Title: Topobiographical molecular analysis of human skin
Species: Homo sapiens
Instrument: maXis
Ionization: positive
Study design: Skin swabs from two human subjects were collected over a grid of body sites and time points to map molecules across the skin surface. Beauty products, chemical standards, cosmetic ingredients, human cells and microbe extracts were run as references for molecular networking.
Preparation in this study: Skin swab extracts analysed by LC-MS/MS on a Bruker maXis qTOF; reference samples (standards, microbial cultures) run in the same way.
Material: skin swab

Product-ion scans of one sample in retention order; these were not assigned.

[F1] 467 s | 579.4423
strong (>30%): 121.102 577.375
medium (5-30%): 95.086 113.057 135.050 152.889 159.117 175.145 229.227 262.116 277.217 283.240 307.187 367.188

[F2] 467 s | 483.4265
strong (>30%): 481.364
medium (5-30%): 159.984 194.179 213.152 215.133 225.151 231.134 239.247 251.134 281.139 339.223 405.345 430.798 481.307

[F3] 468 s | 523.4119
strong (>30%): 283.176 479.392 521.347
medium (5-30%): 109.102 205.112 211.087 228.132 248.205 309.276 443.303 489.359 503.391 507.374 508.505

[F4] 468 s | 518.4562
strong (>30%): 227.128 245.139 313.274 483.368
medium (5-30%): 97.101 125.097 171.102 228.130 243.122 246.140 309.279 314.275 484.370 515.369

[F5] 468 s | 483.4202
strong (>30%): 227.131 239.235 481.365
medium (5-30%): 135.117 141.112 199.123 205.198 404.435 405.369 419.219 428.354 449.308 458.105 480.350

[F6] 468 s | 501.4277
strong (>30%): 227.126 245.138 313.273 483.365
medium (5-30%): 97.100 171.102 189.108 195.118 209.117 228.134 246.139 314.281 405.359 484.371

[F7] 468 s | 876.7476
strong (>30%): 98.101 115.110 133.085 154.057 175.150 269.177 297.215 305.168 309.120 325.155 468.349 523.349 859.634 860.652

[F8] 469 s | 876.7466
strong (>30%): 205.149 209.153 267.217 304.210 423.299 523.356 529.327 859.646 860.644 873.505
medium (5-30%): 179.074 221.139 243.064 509.294

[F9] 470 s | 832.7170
strong (>30%): 115.074 153.170 214.163 243.178 359.365 409.284 441.273 481.372 486.253 523.361 735.523 791.397 815.607 816.607

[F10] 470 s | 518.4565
strong (>30%): 227.127 245.138 313.273 483.368
medium (5-30%): 125.095 171.103 228.130 246.140 267.208 481.363 482.349 484.374 485.375 515.354

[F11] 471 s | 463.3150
strong (>30%): 383.312
medium (5-30%): 133.086 189.161 384.315 385.319 425.336
weak (<5%): 140.997 151.119 173.144 231.215 326.182 361.301 362.330 461.316

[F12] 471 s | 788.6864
strong (>30%): 771.584 772.586 773.585
medium (5-30%): 130.082 133.087 177.110 178.120 221.134 274.145 365.135 445.309 463.270 485.255 786.580

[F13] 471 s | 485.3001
strong (>30%): 195.121 482.369 483.371
medium (5-30%): 135.119 142.939 155.110 172.108 173.101 212.079 257.223 301.891 361.324 376.188 465.351

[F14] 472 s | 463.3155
strong (>30%): 383.313
medium (5-30%): 95.086 384.315 425.347 426.357
weak (<5%): 91.048 135.119 145.102 162.093 231.197 298.283 385.314 443.875 444.374

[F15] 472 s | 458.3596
strong (>30%): 361.331
medium (5-30%): 121.105 133.086 151.096 177.164 239.240 362.335 363.333 378.365 455.363 455.369 456.360
weak (<5%): 123.114 168.099

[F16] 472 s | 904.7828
strong (>30%): 115.110 161.097 173.153 231.198 317.702 338.102 383.308 464.283 485.247 487.364 772.853 887.659 888.672 889.676

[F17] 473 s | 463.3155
strong (>30%): 383.312 384.315
medium (5-30%): 109.103 115.112 149.136 175.145 213.053 223.068 239.124 328.181 329.205 363.339 365.870 385.312

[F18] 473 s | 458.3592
strong (>30%): 151.098 361.330 455.371
medium (5-30%): 111.118 112.095 133.083 143.090 187.151 362.332 369.351 381.312 407.371 441.370 456.367

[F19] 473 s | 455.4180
strong (>30%): 361.332
medium (5-30%): 123.117 126.100 127.113 141.113 142.116 151.097 157.087 230.200 239.170 292.976 317.234 355.306 362.335

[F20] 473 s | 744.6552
strong (>30%): 313.309 357.338 727.555 728.558
medium (5-30%): 133.086 142.062 177.112 221.143 307.232 309.193 314.311 337.107 504.315 647.477

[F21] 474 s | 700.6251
strong (>30%): 683.529 684.537
medium (5-30%): 133.084 161.120 177.112 222.145 224.177 309.194 313.310 357.336 459.279 483.317 596.461 685.538

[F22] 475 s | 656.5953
strong (>30%): 639.502 640.506
medium (5-30%): 127.149 133.085 177.114 219.115 221.137 338.098 357.335 415.253 421.342 551.448 595.466 596.476

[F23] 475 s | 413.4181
strong (>30%): 395.367 411.360
medium (5-30%): 95.093 119.087 131.085 175.148 179.138 241.192 247.245 261.260 307.246 396.365 397.384 411.305

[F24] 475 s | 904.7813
strong (>30%): 125.095 137.063 173.151 227.170 231.197 281.056 347.284 666.439 887.661 888.659 902.126
medium (5-30%): 215.160 218.101 231.140

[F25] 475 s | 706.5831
strong (>30%): 365.136
medium (5-30%): 136.046 146.083 202.131 245.139 366.141 377.326 525.385 618.425 686.538 702.558 703.478 703.569 704.462

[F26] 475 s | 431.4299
strong (>30%): 413.375 414.378
medium (5-30%): 131.084 132.090 145.102 233.151 263.211 273.252 315.215 334.759 355.327 395.368 396.364 397.371

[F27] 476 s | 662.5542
strong (>30%): 145.121 285.181 289.248 308.222 327.216 658.531 659.447 659.535 660.533
medium (5-30%): 156.075 207.148 317.195 643.349 646.803

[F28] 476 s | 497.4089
strong (>30%): 381.276 382.275 439.319 440.319 494.558 495.344
medium (5-30%): 223.204 227.119 334.213 423.288 439.188 441.324 463.348 477.371

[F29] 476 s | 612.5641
strong (>30%): 595.477 596.480
medium (5-30%): 133.086 177.111 221.133 225.257 265.162 269.280 313.311 327.199 357.337 371.232 372.228 597.477

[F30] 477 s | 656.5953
strong (>30%): 639.504 640.509
medium (5-30%): 133.086 177.110 221.137 265.165 269.288 309.193 313.308 347.226 365.239 415.243 641.505 653.436

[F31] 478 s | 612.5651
strong (>30%): 595.478 596.481
medium (5-30%): 133.086 177.112 309.188 313.307 357.337 371.227 597.486
weak (<5%): 221.137 265.165 269.283 353.216 401.364

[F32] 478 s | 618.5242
strong (>30%): 135.045 142.942 153.128 195.059 241.118 246.128 247.201 251.206 252.275 271.030 288.281 513.381 536.306 580.429

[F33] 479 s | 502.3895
strong (>30%): 405.356
medium (5-30%): 195.123 217.144 406.359 407.367 422.384 423.395 485.384 499.363 500.383
weak (<5%): 134.095 197.133 316.176 483.360

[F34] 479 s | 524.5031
strong (>30%): 507.425 508.427
medium (5-30%): 133.087 177.112 283.175 313.309
weak (<5%): 119.090 195.120 221.135 314.317 357.336 443.313 463.404 509.434

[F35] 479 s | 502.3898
strong (>30%): 405.356
medium (5-30%): 195.122 406.358 422.386 499.381 500.376
weak (<5%): 161.130 177.111 237.203 326.175 333.382 405.279 423.484 454.355

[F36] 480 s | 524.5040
strong (>30%): 507.425
medium (5-30%): 133.086 177.112 283.175 313.310 508.428 509.430
weak (<5%): 178.116 221.138 225.260 265.164 269.283 357.337 463.399

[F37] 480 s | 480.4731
strong (>30%): 463.399
medium (5-30%): 133.085 177.115 239.148 313.308 357.336 464.401
weak (<5%): 195.122 221.138 225.259 240.152 358.339 419.364 465.399

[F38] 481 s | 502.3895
strong (>30%): 405.359
medium (5-30%): 95.093 123.077 133.087 139.150 195.128 196.124 343.326 401.967 406.361 419.333 422.380 423.387 468.375

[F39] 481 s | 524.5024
strong (>30%): 507.423 508.431
medium (5-30%): 119.088 133.087 177.111 195.118 221.138 283.177 284.183 313.310 509.420 521.356 522.399 522.602

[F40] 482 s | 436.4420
strong (>30%): 195.123 419.373 420.376
medium (5-30%): 117.092 133.086 155.179 177.111 313.314 421.381
weak (<5%): 111.084 196.126 225.256 269.285 314.321

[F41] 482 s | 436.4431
strong (>30%): 195.123 419.373
medium (5-30%): 133.086 177.112 420.376
weak (<5%): 107.070 151.095 155.179 196.125 225.259 269.284 313.311 375.347 421.378

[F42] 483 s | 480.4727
strong (>30%): 463.401
medium (5-30%): 133.083 177.113 239.149 240.154 313.307 357.335 464.399 465.405
weak (<5%): 134.091 221.141 269.285 314.312 342.210

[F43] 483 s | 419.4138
strong (>30%): 133.085 195.123
medium (5-30%): 107.068 117.092 134.091 151.100 171.119 177.113 196.124 263.237 270.307 313.305 337.102 375.346

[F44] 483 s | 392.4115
strong (>30%): 151.097 375.346
medium (5-30%): 133.086 313.310 376.351
weak (<5%): 129.159 134.092 139.152 152.099 169.193 187.151 225.258 314.314 377.353

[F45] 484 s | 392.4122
strong (>30%): 151.097 375.346
medium (5-30%): 133.087 152.101 313.307 376.349
weak (<5%): 113.134 127.147 134.089 155.181 169.196 183.212 225.255 377.351

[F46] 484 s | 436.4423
strong (>30%): 419.373
medium (5-30%): 133.086 177.112 195.123 196.129 313.309 420.377 421.375
weak (<5%): 114.140 127.156 151.097 153.165 391.481 434.305

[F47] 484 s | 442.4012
strong (>30%): 105.031 119.082 127.075 147.111 175.013 218.124 283.179 323.222 327.249 331.174 365.304 389.885 398.344 439.042

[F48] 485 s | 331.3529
strong (>30%): 149.059
medium (5-30%): 92.013 97.103 104.982 105.034 106.040 107.068 127.147 150.060 315.282

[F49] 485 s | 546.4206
strong (>30%): 449.383 450.384 466.409
medium (5-30%): 133.090 149.061 153.167 177.109 239.150 279.212 293.211 337.112 383.348 467.406 544.389

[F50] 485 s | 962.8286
strong (>30%): 115.110 173.151 231.195 289.238 293.902 311.190 350.272 371.176 395.899 463.382 504.339 575.324 623.344 945.704

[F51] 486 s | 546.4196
strong (>30%): 449.384 450.387 466.410
medium (5-30%): 217.144 239.153 255.234 266.012 337.102 361.336 451.394 465.346 467.415 527.999 543.389

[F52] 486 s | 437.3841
strong (>30%): 109.104 111.081 121.097 132.884 149.131 156.092 201.122 236.148 281.189 285.227 350.350 363.258 391.339 392.354

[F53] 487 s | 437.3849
strong (>30%): 93.064 109.103 119.084 121.101 123.079 135.115 173.098 182.110 191.187 195.119 215.171 419.377 423.361 423.389

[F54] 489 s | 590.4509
strong (>30%): 493.408 510.436 511.437
medium (5-30%): 95.088 119.052 133.086 208.099 251.124 365.139 465.741 494.408 512.445 515.393 569.540

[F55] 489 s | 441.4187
strong (>30%): 91.058 107.084 121.099 135.080 137.136 147.116 149.099 160.122 161.130 193.133 201.165 205.190 211.169 283.235

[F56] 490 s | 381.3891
strong (>30%): 95.089 105.071 130.073 131.087 133.101 145.101 157.104 174.135 183.128 199.146 208.217 215.187 251.099 261.259

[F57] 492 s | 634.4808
strong (>30%): 554.460
medium (5-30%): 141.112 343.252 347.253 413.340 482.989 491.221 501.663 537.436 555.464 556.478 557.466 559.419 597.408

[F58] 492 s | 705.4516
strong (>30%): 365.135 585.429
medium (5-30%): 175.134 260.172 305.221 356.289 366.135 377.324 497.370 537.379 579.993 586.435 603.438 626.433

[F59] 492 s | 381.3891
strong (>30%): 105.071 159.116 261.252
medium (5-30%): 129.071 133.100 143.089 145.098 147.117 161.130 175.149 201.164 213.162 241.194 255.207

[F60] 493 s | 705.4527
strong (>30%): 365.134 585.433 586.433 604.449
medium (5-30%): 195.055 239.088 309.132 337.270 361.268 366.138 497.381 587.440 603.442 703.447

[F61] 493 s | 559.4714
strong (>30%): 117.088 124.118 130.166 174.136 181.129 183.002 184.090 239.232 255.231 313.276 435.362 495.421 500.346 523.399

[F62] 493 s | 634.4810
strong (>30%): 537.437 554.461 555.466 559.421
medium (5-30%): 112.088 133.086 327.193 359.226 538.441 556.465 557.491 628.952 631.464 632.556

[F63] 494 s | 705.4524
strong (>30%): 365.132 585.432
medium (5-30%): 142.935 177.115 243.120 265.100 283.112 309.128 366.137 541.411 586.435 587.439 605.452 625.489

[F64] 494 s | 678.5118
strong (>30%): 365.134 598.488 599.488 603.442
medium (5-30%): 109.098 337.106 366.140 371.215 431.760 581.458 600.493 635.490 675.455 676.472

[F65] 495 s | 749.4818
strong (>30%): 629.459 630.460 648.471
medium (5-30%): 142.938 173.155 231.190 240.088 356.783 405.305 585.438 631.464 649.474 747.454 747.492

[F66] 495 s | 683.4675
strong (>30%): 603.444 604.446
medium (5-30%): 227.127 365.132 366.142 397.218 415.236 600.492 605.450
weak (<5%): 337.103 560.416 598.469 680.512 681.495

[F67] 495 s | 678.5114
strong (>30%): 337.102 365.135 598.486 599.488
medium (5-30%): 133.084 338.109 366.136 367.143 371.224 581.462 582.479 600.488 603.440 675.487

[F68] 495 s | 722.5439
strong (>30%): 642.513 643.522
medium (5-30%): 133.102 249.212 283.262 337.108 479.382 625.477 626.498 626.518 627.519 642.992 644.518 647.472

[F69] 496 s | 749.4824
strong (>30%): 629.460 630.461 648.474
medium (5-30%): 142.939 173.154 174.154 175.134 233.178 270.221 278.727 365.135 650.480 669.456 669.513

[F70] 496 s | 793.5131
strong (>30%): 673.487
medium (5-30%): 129.069 221.082 243.119 277.215 287.146 327.148 337.233 674.489 675.491 691.498 692.508 693.497 694.515

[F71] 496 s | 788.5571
strong (>30%): 691.496 692.505
medium (5-30%): 365.135 475.332 673.490 686.532 687.545 693.500 786.536 786.625
weak (<5%): 158.992 337.104 663.448 674.493

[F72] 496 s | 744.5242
strong (>30%): 647.468 648.476
medium (5-30%): 115.111 173.150 309.277 629.455 644.520 649.478 663.442 665.449
weak (<5%): 309.150 431.967 561.495 669.504

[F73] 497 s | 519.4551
strong (>30%): 510.889 511.391
medium (5-30%): 173.152 214.160 231.197 233.170 269.712 298.737 327.765 347.279 511.890 513.366 513.869 514.374

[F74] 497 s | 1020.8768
strong (>30%): 114.025 117.088 135.112 173.155 231.192 245.092 365.140 481.360 508.357 532.362 619.433 639.467 837.482 1003.777

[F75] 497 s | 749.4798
strong (>30%): 298.734 629.458 630.457 631.476 648.460
medium (5-30%): 129.990 173.067 173.154 191.153 263.140 327.770 585.417 647.463 657.415

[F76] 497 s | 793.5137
strong (>30%): 337.101 673.483 674.486 693.500
medium (5-30%): 221.073 283.113 299.306 365.131 447.329 691.505 692.505 790.574 791.518 791.577

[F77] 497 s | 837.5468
strong (>30%): 298.735 717.514 718.520 735.521 736.529 737.537
medium (5-30%): 97.105 158.151 234.069 309.218 405.292 631.277 659.476 835.581

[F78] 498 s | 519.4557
strong (>30%): 173.154 510.891 511.389 511.893 513.368 513.869
medium (5-30%): 115.110 117.090 214.154 241.205 272.698 289.243 298.741 328.267

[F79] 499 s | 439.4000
strong (>30%): 95.087 105.068 109.065 109.100 119.085 121.099 133.101 134.109 148.123 149.094 161.092 187.155 195.120 421.347

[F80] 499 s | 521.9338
strong (>30%): 115.111 173.152 243.177 510.890 511.393 513.370 513.871 519.404 519.906
medium (5-30%): 209.118 214.160 231.197 514.373 520.397

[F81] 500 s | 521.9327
strong (>30%): 173.153 214.153 233.176 301.215 510.889 511.393 511.897 513.371 513.864 519.402 519.908
medium (5-30%): 514.372 519.451 520.411

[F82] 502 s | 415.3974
strong (>30%): 109.102 119.080 133.112 157.095 159.112 160.120 163.148 186.116 203.181 244.181 310.236 317.716 396.240 413.393

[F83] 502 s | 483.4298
strong (>30%): 105.070 119.086 121.106 133.079 134.107 149.063 163.109 183.102 195.134 207.136 210.020 351.196 436.375 481.369

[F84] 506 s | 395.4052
strong (>30%): 105.069 123.113 131.084 133.101 137.133 145.103 159.115 393.225 393.297
medium (5-30%): 97.104 161.129 164.160 213.161 241.198

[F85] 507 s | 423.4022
strong (>30%): 105.069 119.084 133.102 135.119 189.160 217.195 219.176 231.209 259.203 327.268 339.269
medium (5-30%): 107.085 109.103 220.179

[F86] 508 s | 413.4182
strong (>30%): 395.364
medium (5-30%): 105.070 107.090 117.071 143.084 159.118 187.150 241.190 247.239 255.214 273.216 353.321 396.370 411.363

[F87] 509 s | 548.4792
strong (>30%): 282.278 539.912 540.413
medium (5-30%): 115.110 117.090 173.154 214.154 295.225 298.739 327.764 540.925 542.393 542.883 545.385

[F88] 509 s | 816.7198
strong (>30%): 91.058 216.925 219.183 342.328 365.136 429.236 477.354 599.447 779.523 799.606 800.634 813.499 813.587 814.632

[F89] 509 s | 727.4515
strong (>30%): 337.104
medium (5-30%): 101.055 137.089 141.113 210.048 270.248 286.175 289.126 338.106 396.362 423.361 465.299 465.381 725.517

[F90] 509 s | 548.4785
strong (>30%): 173.153 539.912 540.415 542.391 542.888
medium (5-30%): 115.113 117.090 175.135 214.157 231.195 269.719 301.211 540.914 541.410

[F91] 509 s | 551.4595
strong (>30%): 117.092 173.152 539.912 540.414 542.391 548.424 548.927 549.429
medium (5-30%): 115.112 214.155 270.217 543.391 548.500 549.923
